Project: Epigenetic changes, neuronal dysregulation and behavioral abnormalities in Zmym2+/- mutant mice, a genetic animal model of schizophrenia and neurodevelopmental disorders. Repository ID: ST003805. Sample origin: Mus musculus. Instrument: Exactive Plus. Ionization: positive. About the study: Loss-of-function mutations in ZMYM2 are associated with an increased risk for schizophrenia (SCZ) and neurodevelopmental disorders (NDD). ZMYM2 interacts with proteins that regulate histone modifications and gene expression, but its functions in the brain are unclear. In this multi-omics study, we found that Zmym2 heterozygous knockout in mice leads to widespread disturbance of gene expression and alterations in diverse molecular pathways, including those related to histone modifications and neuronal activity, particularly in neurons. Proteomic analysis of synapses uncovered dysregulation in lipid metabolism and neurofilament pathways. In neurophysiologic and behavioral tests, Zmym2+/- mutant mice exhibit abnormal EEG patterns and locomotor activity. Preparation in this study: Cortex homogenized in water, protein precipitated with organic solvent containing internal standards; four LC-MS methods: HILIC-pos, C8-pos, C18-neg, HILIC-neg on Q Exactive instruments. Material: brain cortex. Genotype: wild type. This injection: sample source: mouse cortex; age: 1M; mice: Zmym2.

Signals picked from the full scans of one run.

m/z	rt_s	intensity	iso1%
888.648	571	2.4e5	-
664.625	571	2.2e5	65
787.670	571	2.2e5	-
600.557	571	2.2e5	-
853.679	571	1.5e5	-
236.064	571	1.4e5	-
570.511	571	1.3e5	-
916.647	571	1.3e5	-
833.613	571	1.2e5	-
598.469	571	1.2e5	-
584.526	571	1.1e5	-
774.254	571	1.1e5	-
712.609	571	9.6e4	-
745.639	571	8.4e4	-
582.475	571	8.2e4	-
554.481	571	8.1e4	-
526.412	571	7.7e4	-
236.066	572	2.1e5	-
596.597	572	2.0e5	-
798.638	572	1.8e5	45
288.279	572	1.3e5	-
912.622	572	2.3e5	-
928.587	572	1.8e5	45
742.577	572	1.6e5	-
933.638	572	1.3e5	49
670.579	572	1.2e5	-
612.434	572	9.6e4	-
444.369	572	9.4e4	-
749.532	572	8.8e4	-
889.652	572	1.5e5	-
872.630	572	1.1e5	-
910.630	572	9.6e4	-
758.651	573	2.3e5	34
914.666	573	1.1e5	-
865.270	573	1.0e5	60
864.268	573	1.0e5	-
792.674	573	4.9e5	37
934.604	573	4.2e5	43
563.524	573	3.7e5	-
842.592	573	1.8e5	55
659.503	573	1.3e5	64
913.625	573	1.3e5	-
1019.580	573	9.3e4	-
743.580	573	8.3e4	-
652.589	573	6.6e5	44
642.566	573	3.5e5	40
603.536	573	1.7e5	-
500.432	573	8.5e4	-
376.343	573	8.1e4	-
430.391	573	1.2e5	-
416.375	573	8.2e4	-
703.600	574	4.9e5	-
844.584	574	2.0e5	-
627.536	574	1.8e5	-
554.463	574	9.2e4	-
649.518	574	8.6e4	-
724.610	574	7.7e4	-
626.500	574	7.5e4	-
633.508	574	2.0e5	-
752.506	574	1.1e5	-
685.506	574	4.0e5	28
679.598	574	2.5e5	-
825.618	574	1.3e5	-
287.238	575	1.1e5	-
361.274	575	2.5e5	-
704.601	575	2.3e5	-
744.649	575	1.5e5	-
564.528	575	8.0e4	-
799.670	575	3.1e5	-
806.603	575	1.8e5	-
886.631	575	1.4e5	-
642.581	575	1.2e5	-
765.586	575	1.2e5	-
718.636	575	1.1e5	-
735.516	575	1.0e5	-
844.665	575	9.0e4	-
634.511	575	8.9e4	-
686.440	575	8.8e4	-
762.646	575	7.1e5	51
456.405	575	1.3e5	-
644.562	575	1.3e5	-
547.400	575	9.2e4	-
239.149	575	8.0e4	-
640.625	576	5.0e5	-
583.567	576	9.6e4	-
651.534	576	7.7e4	-
894.635	576	1.1e5	-
887.634	576	8.6e4	-
641.628	576	2.6e5	-
815.713	576	2.0e5	-
616.585	576	1.6e5	-
833.717	576	1.4e5	43
651.652	576	1.2e5	-
228.196	576	1.0e5	-
668.595	577	6.1e5	47
624.642	577	3.5e5	56
628.604	577	2.9e5	-
783.574	577	2.3e5	-
868.608	577	1.9e5	83
909.639	577	1.0e5	-
